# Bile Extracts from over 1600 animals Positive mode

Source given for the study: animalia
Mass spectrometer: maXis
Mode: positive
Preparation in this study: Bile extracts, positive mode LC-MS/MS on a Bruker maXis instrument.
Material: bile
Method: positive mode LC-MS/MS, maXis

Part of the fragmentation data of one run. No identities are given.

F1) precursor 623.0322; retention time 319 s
138.0544	13
204.0840	15
393.9709	24
455.9872	19
475.9834	19
477.9903	36
540.0055	96
541.0118	14
558.0175	34
623.0316	100

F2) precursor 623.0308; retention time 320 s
204.0865	15
393.9702	19
415.9723	14
455.9851	22
475.9947	21
477.9859	36
540.0054	100
541.0084	15
558.0165	33
623.0314	85

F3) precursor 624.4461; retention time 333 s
138.0543	9
168.0649	4
186.0762	5
204.0868	13
393.9677	5
455.9882	4
477.9889	6
540.0054	15
558.0164	4
622.0281	100

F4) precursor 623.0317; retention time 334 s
138.0564	36
168.0659	26
186.0753	36
204.0851	82
393.9714	25
455.9862	27
477.9907	38
540.0053	100
558.0140	32
623.0352	89

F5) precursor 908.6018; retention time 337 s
104.1068	23
146.9842	2
457.2325	52
458.2368	10
459.2337	2
516.3032	100
517.3064	26
518.3142	6

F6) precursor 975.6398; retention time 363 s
104.1067	50
184.0722	58
482.3574	15
485.2627	38
496.3375	100
497.3432	21
522.3538	46
523.3640	16
544.3369	85
545.3391	31

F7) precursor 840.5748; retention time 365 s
104.1071	30
105.1104	3
146.9818	3
485.2636	79
486.2669	21
487.2655	3
544.3364	100
545.3392	29
546.3409	5

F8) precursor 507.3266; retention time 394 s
104.1068	19
124.9991	5
137.0411	2
171.0635	2
184.0717	27
232.0899	2
339.2850	2
367.3136	2
381.1845	3
507.3274	100

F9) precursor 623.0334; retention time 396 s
393.9687	32
413.9763	19
415.9735	19
455.9857	23
475.9884	25
477.9857	46
540.0042	100
541.0129	12
558.0172	45
623.0324	100

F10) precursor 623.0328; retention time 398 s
151.0743	15
331.9496	17
393.9673	22
415.9716	19
455.9895	23
475.9935	28
477.9860	42
540.0053	100
558.0178	37
623.0309	86

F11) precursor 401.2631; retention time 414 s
125.0082	6
147.1120	6
159.1123	8
173.1412	7
175.1485	8
185.1299	7
311.2977	15
312.2766	6
399.3070	9
401.2605	100

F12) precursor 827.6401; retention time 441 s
184.0737	80
375.2191	10
377.2690	25
378.3059	12
379.2809	98
380.2892	16
471.2601	14
471.3422	100
472.3423	32
496.3344	10

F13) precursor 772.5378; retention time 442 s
126.0540	68
138.0554	55
168.0651	100
169.0707	10
184.0747	23
186.0751	18
204.0897	12
448.2998	10
466.3159	35
467.3242	10

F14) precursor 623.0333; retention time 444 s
393.9704	15
413.9813	16
415.9708	12
455.9920	17
475.9915	19
477.9907	33
540.0059	100
541.0110	13
558.0174	29
623.0312	89

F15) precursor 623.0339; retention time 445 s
331.9535	15
393.9706	21
413.9740	13
415.9725	13
455.9839	15
475.9928	23
477.9899	40
540.0087	100
558.0165	25
623.0358	78

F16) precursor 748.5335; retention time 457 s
126.0541	41
138.0539	22
168.0658	75
169.0652	8
184.0734	100
186.0757	10
204.0891	8
418.3219	8
440.3008	12
442.3151	27

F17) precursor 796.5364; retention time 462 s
184.0733	100
341.3109	10
381.2950	17
412.2411	12
435.3262	35
436.3235	18
437.1977	12
437.2758	10
438.2041	9
796.5361	90

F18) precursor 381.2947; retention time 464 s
109.1010	11
125.0048	7
129.0720	6
149.1353	7
161.1315	9
167.0152	7
175.1121	6
184.0718	18
359.2476	7
381.2964	100

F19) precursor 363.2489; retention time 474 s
136.0805	7
138.9977	49
147.1151	12
149.0228	86
150.0253	10
251.1222	100
252.1279	23
269.1264	7
361.3485	8
363.2539	77

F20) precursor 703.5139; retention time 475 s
138.9992	4
184.0731	100
185.0765	5
186.0769	3
251.1234	19
252.1238	3
363.2480	57
364.2089	3
364.2527	15
365.2673	4

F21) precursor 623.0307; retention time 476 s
331.9533	13
393.9702	21
413.9795	14
415.9647	13
455.9867	20
475.9955	22
477.9933	48
540.0077	100
558.0199	46
623.0328	94

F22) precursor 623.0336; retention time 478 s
331.9513	10
393.9648	14
413.9741	18
455.9909	18
475.9929	27
477.9859	45
540.0061	100
541.0061	9
558.0146	25
623.0338	87

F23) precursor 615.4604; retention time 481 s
195.1059	4
303.2291	4
317.2083	8
329.2389	37
330.2398	10
335.2166	40
336.2232	10
613.3810	5
613.4412	14
615.4585	100

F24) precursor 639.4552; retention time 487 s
250.2455	21
264.2681	71
265.2711	18
283.2638	23
311.2871	23
335.2176	63
359.2050	18
599.4230	27
637.4412	21
639.4565	100

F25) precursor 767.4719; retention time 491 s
126.0588	9
184.0736	38
199.0181	10
264.2651	11
394.2375	25
514.1909	11
514.2766	100
515.2818	29
591.4462	39
592.4454	15

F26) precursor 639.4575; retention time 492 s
195.0959	14
250.2522	13
264.2672	36
265.2692	9
311.2954	9
335.2162	48
336.2074	9
357.2010	13
637.4361	11
639.4598	100

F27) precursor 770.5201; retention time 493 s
138.0556	13
168.0623	13
184.0730	100
185.0747	14
186.0786	11
204.0921	16
289.2104	12
514.2792	21
515.2808	14
770.5186	27

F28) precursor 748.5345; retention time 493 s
126.0565	7
138.0562	24
144.0630	7
168.0686	7
184.0741	100
185.0777	8
186.0810	9
204.0831	26
253.1578	6
393.2969	6

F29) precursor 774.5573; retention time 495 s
126.0545	13
138.0550	78
139.0585	9
144.0661	24
168.0658	46
184.0741	47
186.0748	61
187.0822	7
204.0863	100
205.0882	11

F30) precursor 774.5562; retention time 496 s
126.0547	13
138.0539	54
144.0706	9
168.0620	38
184.0707	100
186.0758	44
204.0861	74
205.0921	11
437.1931	7
637.4390	10

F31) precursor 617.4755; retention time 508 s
235.1260	27
264.2746	10
317.2143	9
335.2175	96
336.2206	19
337.2325	11
359.2147	9
539.9929	12
615.4573	43
617.4680	100

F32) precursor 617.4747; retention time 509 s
235.1195	5
264.2614	8
317.2068	7
335.2174	35
336.2151	7
337.2333	5
540.0029	4
614.4413	7
615.4656	15
617.4746	100

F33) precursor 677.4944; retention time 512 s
184.0756	7
200.9534	5
217.0760	3
286.0492	2
349.2363	4
357.1993	4
674.4783	3
675.4582	2
675.5104	3
677.4964	100

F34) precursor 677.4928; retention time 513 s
184.0756	3
200.9481	8
217.0826	5
226.9477	3
349.2352	6
351.2332	4
357.1957	5
675.4439	2
675.4832	3
677.4918	100

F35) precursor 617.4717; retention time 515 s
195.0993	4
209.1205	3
219.1034	2
221.1075	4
335.2179	23
336.2155	5
359.2188	3
540.0032	2
615.4478	7
617.4712	100

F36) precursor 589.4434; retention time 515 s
107.0836	2
135.0036	2
135.1169	2
165.1288	3
171.0533	2
188.0644	3
200.9497	3
335.2189	4
587.4443	2
589.4421	100

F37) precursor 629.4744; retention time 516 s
109.0953	12
216.9209	13
347.1877	14
347.2189	18
349.2287	33
350.2004	11
627.3737	14
627.4144	17
627.4553	34
629.4731	100

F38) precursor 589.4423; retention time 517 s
127.0387	3
171.0648	4
200.9526	3
210.0501	3
218.0836	3
335.2163	7
463.3028	3
587.4451	6
587.5515	3
589.4442	100

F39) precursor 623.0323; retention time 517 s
331.9506	19
351.9635	14
393.9660	22
415.9687	18
455.9849	21
475.9977	20
477.9825	33
540.0042	100
558.0132	33
623.0330	84

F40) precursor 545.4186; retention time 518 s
127.0301	6
135.0008	7
184.0736	8
206.8848	4
263.1641	10
419.2725	5
487.2682	9
543.4142	15
543.4617	4
545.4155	100

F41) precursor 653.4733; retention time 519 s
195.0861	11
209.1077	14
249.1414	16
349.2339	94
350.2287	31
650.4890	9
650.5892	8
651.4640	18
651.5146	9
653.4653	100

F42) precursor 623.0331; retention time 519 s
331.9539	12
393.9690	19
413.9711	12
455.9839	18
475.9895	21
477.9919	36
540.0051	100
558.0145	27
621.4474	13
623.0320	77

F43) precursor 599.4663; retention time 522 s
158.9638	13
190.9294	10
200.9546	22
226.9434	9
265.2679	9
317.2055	13
319.2269	45
597.3782	10
597.4480	25
599.4621	100

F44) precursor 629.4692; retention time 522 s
209.1121	10
226.9467	7
249.1435	37
250.1441	6
349.2353	100
350.2385	34
351.2301	6
627.4382	6
627.4722	8
629.4707	77

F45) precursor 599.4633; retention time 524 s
191.1806	10
200.9506	16
257.2458	13
301.1616	8
301.2077	9
317.2298	7
319.2229	26
596.4321	7
597.4504	12
599.4636	100

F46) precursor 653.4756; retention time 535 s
200.9550	11
310.8343	11
337.2479	11
349.2383	15
373.2304	34
374.2363	12
375.2443	14
650.4741	14
651.3795	25
651.4613	100

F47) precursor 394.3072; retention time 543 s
182.0967	16
184.0751	23
184.1124	5
185.0753	6
186.0910	6
194.0969	8
198.0942	5
212.1043	6
376.2883	8
394.3055	100

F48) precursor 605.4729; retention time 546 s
135.0036	7
158.9688	7
200.9505	18
216.9146	8
235.1257	8
349.1886	6
349.2348	40
350.2305	7
603.4446	13
605.4749	100

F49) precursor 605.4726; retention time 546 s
200.9510	26
209.1184	7
235.1178	8
322.2318	7
349.2306	29
350.2397	7
603.3784	7
603.4254	16
603.4886	17
605.4653	100

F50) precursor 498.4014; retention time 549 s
158.9642	19
176.0602	4
184.0718	8
192.1024	4
226.9491	19
470.4062	10
471.3823	4
471.4122	6
496.4884	5
498.4044	100

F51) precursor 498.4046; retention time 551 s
158.9653	5
190.0958	8
191.1056	32
192.1124	8
204.1115	4
226.9527	5
470.3170	4
470.4091	42
471.4139	13
498.4032	100

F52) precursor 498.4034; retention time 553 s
188.1208	6
190.1013	9
191.1053	50
192.1096	11
219.1015	5
220.1024	6
470.4066	47
471.4131	14
496.2431	6
498.4053	100

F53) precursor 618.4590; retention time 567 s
477.9676	5
477.9895	7
540.0089	15
558.0207	5
560.4973	100
561.3943	5
561.4588	14
561.5040	36
615.5050	9
616.4845	11

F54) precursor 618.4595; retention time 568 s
164.9208	12
415.9581	7
475.9776	6
477.9780	9
540.0143	23
560.4997	100
561.5063	49
562.4646	6
615.4962	18
616.5010	20

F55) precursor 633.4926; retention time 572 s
226.9527	13
349.2067	11
349.2386	8
353.1932	7
562.5128	9
630.4946	8
631.3863	12
631.4554	14
631.5027	29
633.4832	100

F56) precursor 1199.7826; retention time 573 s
216.9300	2
226.9507	3
565.2170	2
731.2979	2
787.4725	2
842.3979	2
1197.7208	4
1197.7881	3
1199.7770	100

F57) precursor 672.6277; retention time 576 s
216.8890	3
216.9200	4
226.9569	4
323.1995	9
325.2092	12
327.2210	13
604.5187	3
606.5499	7
607.5442	4
672.6238	100

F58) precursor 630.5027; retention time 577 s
264.2685	11
325.2039	7
327.2227	14
347.1824	6
560.4833	13
560.5120	12
562.3613	7
562.5119	100
563.5198	33
564.5173	7

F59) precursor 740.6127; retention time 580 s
216.9230	7
323.1911	11
327.2274	7
613.4925	5
672.4733	6
672.5294	9
672.6283	100
673.5242	6
673.6286	43
674.6288	19

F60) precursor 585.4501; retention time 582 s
203.1545	3
301.2164	4
304.2100	3
322.2426	4
529.3865	4
530.3768	5
558.0317	4
583.4390	4
583.4837	4
585.4484	100
